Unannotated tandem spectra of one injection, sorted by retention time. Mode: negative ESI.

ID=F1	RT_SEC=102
m/z       rel. int.
767.800   92
807.000   92
828.200   92
851.000   92
853.300   92
854.800   92
865.100   92
875.300   92
895.300   100
945.700   92

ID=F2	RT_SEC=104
m/z       rel. int.
750.500   88
760.600   88
766.800   88
773.000   100
787.900   87
812.200   88
857.500   87
860.000   91
893.400   88
905.200   87

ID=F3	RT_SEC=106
m/z       rel. int.
755.800   100
786.300   100
811.400   100
815.300   100
831.700   100
861.300   100
881.800   100
884.000   100
898.000   99
908.200   100

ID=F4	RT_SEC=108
m/z       rel. int.
771.200   90
782.900   90
789.100   90
853.300   90
891.000   100
894.700   90
901.000   90
919.900   90
940.200   90
946.400   90

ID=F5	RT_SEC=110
m/z       rel. int.
769.400   96
787.200   100
821.700   96
829.700   96
846.000   96
898.300   96
912.500   96
914.100   96
922.500   96
926.500   96

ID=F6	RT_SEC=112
m/z       rel. int.
768.200   81
779.100   82
789.300   81
814.300   81
872.200   100
886.300   82
890.300   81
894.900   81
903.200   82
915.400   81

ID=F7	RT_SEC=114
m/z       rel. int.
767.200   98
779.600   97
783.500   97
796.000   96
796.800   100
808.500   96
829.700   96
854.000   96
864.200   97
918.100   96

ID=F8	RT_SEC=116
m/z       rel. int.
755.500   99
805.600   99
809.300   98
838.300   98
850.700   99
852.600   100
854.700   98
890.500   99
914.800   99
933.500   99

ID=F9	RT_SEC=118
m/z       rel. int.
763.200   92
842.000   92
845.900   92
856.000   93
866.400   92
880.000   100
905.400   92
927.000   92
936.700   92
946.800   93

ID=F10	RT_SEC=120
m/z       rel. int.
775.600   100
778.000   95
784.300   94
788.300   94
831.900   95
842.100   94
867.100   95
894.400   95
912.500   94
937.400   94

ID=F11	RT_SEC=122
m/z       rel. int.
768.500   96
775.500   97
793.500   96
797.400   96
810.000   96
849.800   96
867.800   97
870.200   96
932.600   96
939.000   100

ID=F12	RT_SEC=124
m/z       rel. int.
750.800   100
763.400   100
786.100   99
805.100   100
829.400   100
850.600   99
889.500   100
899.700   99
920.900   100
928.700   100

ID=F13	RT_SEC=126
m/z       rel. int.
771.700   100
803.400   81
809.600   81
812.100   81
863.100   87
880.200   81
896.600   81
903.000   93
938.300   81
942.100   81

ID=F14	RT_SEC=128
m/z       rel. int.
774.000   96
784.200   97
817.200   96
831.200   96
837.400   96
847.600   96
853.900   96
878.800   96
914.000   97
941.300   100

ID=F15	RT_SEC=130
m/z       rel. int.
751.600   99
753.400   63
785.400   100
797.000   64
836.200   63
847.200   64
880.100   64
901.100   71
938.500   65
940.300   64

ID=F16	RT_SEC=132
m/z       rel. int.
761.300   96
795.800   96
802.800   96
809.200   100
814.600   99
827.200   96
831.000   96
847.600   96
876.500   97
910.200   97

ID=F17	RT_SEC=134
m/z       rel. int.
767.700   91
776.500   91
795.900   100
802.900   91
803.600   91
855.300   91
873.300   91
889.900   91
940.000   91
948.000   91

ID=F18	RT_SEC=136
m/z       rel. int.
764.600   72
834.900   72
895.200   72
904.500   100
905.300   72
909.200   72
909.900   72
917.600   72
923.900   73
927.700   93

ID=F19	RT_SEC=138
m/z       rel. int.
758.800   73
774.300   63
786.900   100
798.600   63
808.800   63
819.700   63
855.000   63
879.300   63
885.500   63
949.600   63

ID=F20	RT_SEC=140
m/z       rel. int.
752.500   94
770.400   94
785.300   94
789.100   94
803.900   96
824.200   94
826.300   100
851.000   96
870.300   94
923.500   95

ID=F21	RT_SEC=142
m/z       rel. int.
754.700   100
794.200   90
794.900   90
798.100   90
848.600   90
866.600   90
883.100   90
894.000   90
901.800   90
949.300   90

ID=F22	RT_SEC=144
m/z       rel. int.
755.900   97
766.100   94
795.000   94
812.200   94
816.100   94
830.200   94
836.400   94
865.400   94
900.500   94
923.200   100

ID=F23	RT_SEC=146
m/z       rel. int.
783.600   98
789.800   98
800.000   98
843.600   98
872.500   98
878.700   98
891.100   98
907.600   98
928.700   98
930.100   100

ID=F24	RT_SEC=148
m/z       rel. int.
753.500   92
767.200   100
778.400   92
799.500   92
817.400   93
819.900   92
842.400   92
892.400   92
896.200   92
925.000   92

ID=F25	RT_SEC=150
m/z       rel. int.
754.200   99
787.500   100
807.900   100
812.400   99
822.600   99
842.000   99
858.400   99
859.900   99
876.400   100
930.100   99

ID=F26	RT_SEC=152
m/z       rel. int.
751.000   66
751.700   66
813.800   66
821.500   66
894.400   66
912.300   66
913.700   100
918.600   66
919.900   94
945.600   66

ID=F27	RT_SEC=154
m/z       rel. int.
769.200   100
771.000   86
782.400   98
803.600   76
818.300   76
847.100   76
861.800   76
878.100   76
884.300   77
944.700   76

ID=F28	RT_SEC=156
m/z       rel. int.
771.600   100
775.500   100
782.500   100
800.400   100
850.000   100
856.200   100
867.000   100
870.900   100
900.400   100
918.300   100

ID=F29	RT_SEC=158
m/z       rel. int.
766.100   59
772.300   59
773.000   59
811.800   59
835.100   59
836.000   100
872.300   59
890.200   59
915.100   59
923.500   59

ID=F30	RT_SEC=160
m/z       rel. int.
777.500   100
800.000   99
818.700   99
824.900   99
846.000   100
862.200   99
920.300   99
924.100   99
928.700   99
942.800   99

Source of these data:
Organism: Homo sapiens
This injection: strain: hMEC FL2; method: P241-P369 scan; material: mammary epithelial stem-like cells
Dataset: Glucose-6-phosphate-dehydrogenase on old peroxisomes maintains self-renewal of epithelial stem cells after asymmetric cell division
Repository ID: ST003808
